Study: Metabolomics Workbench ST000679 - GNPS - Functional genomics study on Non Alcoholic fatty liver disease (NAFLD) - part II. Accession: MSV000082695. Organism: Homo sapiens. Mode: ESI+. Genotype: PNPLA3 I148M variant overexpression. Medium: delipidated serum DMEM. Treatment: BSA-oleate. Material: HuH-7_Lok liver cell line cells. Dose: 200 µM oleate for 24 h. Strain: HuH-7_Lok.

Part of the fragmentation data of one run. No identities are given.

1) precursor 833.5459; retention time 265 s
163.111,2
219.174,7
542.281,2
598.344,11
704.391,11
742.428,2
760.446,27
815.523,2
816.506,5
833.538,100

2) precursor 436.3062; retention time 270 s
149.023,89
167.033,16
261.045,5
261.150,6
279.162,13
376.291,27
377.127,12
391.285,100
395.097,5
419.318,34

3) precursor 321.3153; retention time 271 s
84.081,4
95.087,10
109.101,4
149.021,17
196.102,14
238.151,18
238.183,5
303.289,18
304.195,8
321.312,100

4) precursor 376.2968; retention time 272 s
109.103,5
256.975,14
267.269,24
313.967,5
341.237,6
341.267,9
341.308,100
359.195,9
359.313,74
359.350,13

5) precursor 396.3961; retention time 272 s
59.063,74
84.084,2
118.086,2
118.122,4
295.197,5
311.151,2
338.347,7
354.214,2
379.217,2
396.395,100

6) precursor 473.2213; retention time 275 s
147.020,10
147.117,3
165.031,4
210.992,3
229.002,4
305.035,4
361.097,11
361.194,4
417.160,100
473.224,53

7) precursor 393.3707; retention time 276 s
71.087,6
149.023,100
150.027,93
151.027,52
167.033,12
168.037,12
169.038,9
261.148,4
280.160,9
281.166,15

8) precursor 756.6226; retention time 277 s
184.076,4
273.247,3
340.358,2
597.495,3
615.507,15
671.514,6
698.467,4
738.505,11
754.224,5
756.615,100

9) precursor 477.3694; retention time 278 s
59.062,7
215.145,7
223.051,12
271.205,13
279.115,25
305.036,13
335.178,48
361.096,30
417.159,100
477.369,16

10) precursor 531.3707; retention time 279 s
59.064,3
88.109,9
119.086,3
531.373,100

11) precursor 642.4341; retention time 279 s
119.086,4
509.190,4
512.199,10
513.200,8
568.272,4
569.259,9
621.314,4
625.319,100
625.404,15
642.436,5

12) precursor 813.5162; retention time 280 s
184.080,2
219.174,9
248.164,2
377.181,17
595.356,14
628.535,6
643.320,3
757.448,2
757.472,5
813.520,100

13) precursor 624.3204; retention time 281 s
224.055,2
281.122,2
455.130,4
456.130,4
510.193,2
511.195,10
512.195,18
567.256,4
568.258,15
624.322,100

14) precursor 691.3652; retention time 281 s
69.045,1
71.062,15
184.072,3
301.141,3
413.264,8
550.440,1
576.501,2
691.358,100

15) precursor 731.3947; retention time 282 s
110.056,2
111.058,1
111.092,36
184.085,1
185.086,1
590.491,2
643.289,1
731.393,100

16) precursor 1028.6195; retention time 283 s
391.284,3
509.188,4
565.249,8
621.312,100
638.337,44
1028.613,23

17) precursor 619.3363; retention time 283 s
265.100,24
509.170,100
509.202,100

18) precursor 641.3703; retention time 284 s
455.130,3
456.133,2
511.193,9
512.197,13
567.251,6
568.259,14
623.313,7
624.321,100

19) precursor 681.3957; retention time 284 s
215.143,2
223.052,5
271.207,6
279.116,7
335.179,11
453.125,11
509.187,37
565.250,41
621.312,100
622.322,5

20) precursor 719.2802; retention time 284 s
184.073,77
441.300,2
463.333,3
659.259,3
701.560,8
719.280,100

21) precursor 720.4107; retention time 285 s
99.093,1
100.112,5
184.073,34
185.078,5
464.351,1
466.349,1
605.570,1
621.309,6
702.573,3
720.416,100

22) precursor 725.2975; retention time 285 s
102.127,2
622.305,2
623.311,3
643.291,100
684.234,8
725.298,55

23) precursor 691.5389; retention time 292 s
184.073,13
301.142,30
413.267,100
691.537,56

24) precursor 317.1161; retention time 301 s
59.064,5
86.095,2
88.115,2
102.123,1
256.961,19
264.247,2
299.213,3
317.116,100

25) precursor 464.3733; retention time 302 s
74.097,100
85.107,13
264.166,10
341.013,17
343.021,17
431.101,13
447.107,13
447.120,20
447.335,20
447.355,13

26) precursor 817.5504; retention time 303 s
163.111,5
219.173,21
364.187,5
470.227,10
526.291,13
632.330,15
688.395,51
744.457,30
800.524,14
817.548,100

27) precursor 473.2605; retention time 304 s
59.064,100
301.146,8
378.918,43
413.257,49
413.279,66
417.158,66
417.165,18

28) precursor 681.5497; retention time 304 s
184.073,4
185.075,2
468.482,2
492.475,1
498.491,11
509.190,1
621.293,3
621.320,7
622.477,17
681.548,100

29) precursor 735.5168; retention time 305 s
184.072,19
185.075,5
576.499,4
638.444,6
676.551,14
677.550,100
678.497,3
697.526,12
705.502,7
735.525,73

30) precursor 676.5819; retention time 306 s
125.000,2
184.073,100
185.076,23
658.535,6

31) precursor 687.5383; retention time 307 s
149.022,13
184.072,50
279.161,16
391.287,38
392.294,56
675.542,12
676.554,14
678.510,94
679.506,100
687.534,81

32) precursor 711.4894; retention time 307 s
59.061,5
88.115,1
184.072,5
570.456,7
570.483,8
652.470,2
678.508,1
697.526,10
709.200,5
711.489,100

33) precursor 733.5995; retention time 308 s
184.073,28
301.141,2
455.313,8
548.474,4
592.486,3
675.544,100

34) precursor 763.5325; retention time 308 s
184.072,40
339.290,10
512.278,8
574.506,12
578.515,9
678.510,100
680.504,12
700.487,25
703.488,15
705.532,20

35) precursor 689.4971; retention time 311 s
184.073,32
491.455,4
509.475,10
517.425,6
641.415,16
671.525,13
671.554,4
678.509,100
687.331,6
689.497,36

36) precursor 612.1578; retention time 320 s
207.033,13
223.060,23
281.051,93
297.084,55
355.069,91
373.078,16
595.125,15
595.142,13
595.398,14
612.164,100

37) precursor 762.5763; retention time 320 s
184.073,15
704.524,100
762.574,21

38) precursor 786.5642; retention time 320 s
184.072,16
350.170,4
450.294,4
601.514,17
627.537,5
645.540,17
645.583,3
726.506,12
728.525,74
786.574,100

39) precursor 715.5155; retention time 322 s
184.074,8
521.459,3
532.466,2
543.442,5
656.442,16
667.432,7
697.542,2
704.523,55
705.513,2
715.512,100

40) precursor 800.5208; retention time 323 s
184.073,2
339.290,1
340.292,1
363.290,1
364.293,1
595.471,1
617.453,13
741.448,14
742.543,1
800.527,100

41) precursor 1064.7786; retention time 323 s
640.475,7
667.426,14
674.366,7
699.547,85
711.529,12
714.499,7
726.510,58
727.504,13
752.531,7
1064.785,100

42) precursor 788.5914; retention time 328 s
184.073,13
730.539,100
788.594,20

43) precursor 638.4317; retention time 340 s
88.114,5
279.120,4
453.123,9
509.189,30
523.481,9
565.245,21
565.267,5
621.312,100
621.461,5
638.430,23

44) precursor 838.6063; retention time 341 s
184.073,10
653.543,3
780.556,100
838.606,37

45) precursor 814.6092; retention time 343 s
184.073,13
629.544,2
756.554,100
814.603,24

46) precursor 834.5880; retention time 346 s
184.072,15
563.362,3
576.370,1
647.449,2
649.518,18
675.476,5
676.456,4
703.586,2
704.493,2
834.585,100

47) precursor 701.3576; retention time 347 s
184.068,42
184.077,33
560.471,100
560.517,9

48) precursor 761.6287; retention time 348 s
184.073,22
576.508,2
703.577,100
761.627,25

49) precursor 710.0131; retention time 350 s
86.096,2
124.999,4
184.073,100
185.075,46
186.077,37
187.081,6
706.538,6
707.544,3

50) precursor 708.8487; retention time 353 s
86.098,3
125.000,6
184.073,100
185.077,53
186.078,28
706.288,7

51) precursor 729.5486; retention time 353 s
146.982,15
184.073,98
523.473,5
524.477,26
545.456,10
546.459,52
669.450,12
670.452,100
727.198,4

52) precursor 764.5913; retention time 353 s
184.074,15
578.525,2
579.527,11
623.503,7
706.540,100
764.583,24

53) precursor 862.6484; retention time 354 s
264.268,22
282.278,3
490.496,3
502.499,11
520.508,93
538.521,15
677.551,12
682.562,4
844.613,100

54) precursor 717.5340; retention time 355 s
184.072,33
264.270,14
265.270,11
519.500,27
537.505,31
576.504,22
669.456,8
699.562,100
706.533,14
706.564,11

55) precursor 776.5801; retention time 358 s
184.072,12
577.526,1
591.512,1
591.529,2
635.506,19
718.562,1
732.545,3
732.592,1
758.580,1
776.575,100

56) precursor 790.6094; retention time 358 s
184.073,14
369.352,5
404.388,2
605.542,2
732.554,100
790.606,18

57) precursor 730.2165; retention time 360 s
184.073,100
185.076,8
668.508,3
705.593,8
727.570,12
728.572,2

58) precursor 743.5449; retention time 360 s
184.073,15
478.328,2
549.488,3
571.472,7
684.469,2
695.468,13
732.555,100
733.572,2
743.540,25

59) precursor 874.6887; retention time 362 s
184.073,13
367.190,2
575.505,6
732.553,100
814.540,17
830.553,3
857.516,3

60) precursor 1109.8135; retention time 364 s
184.074,13
696.467,7
727.572,7
732.555,88
733.558,52
754.534,100
755.539,43
758.571,7
759.577,7
1109.822,85
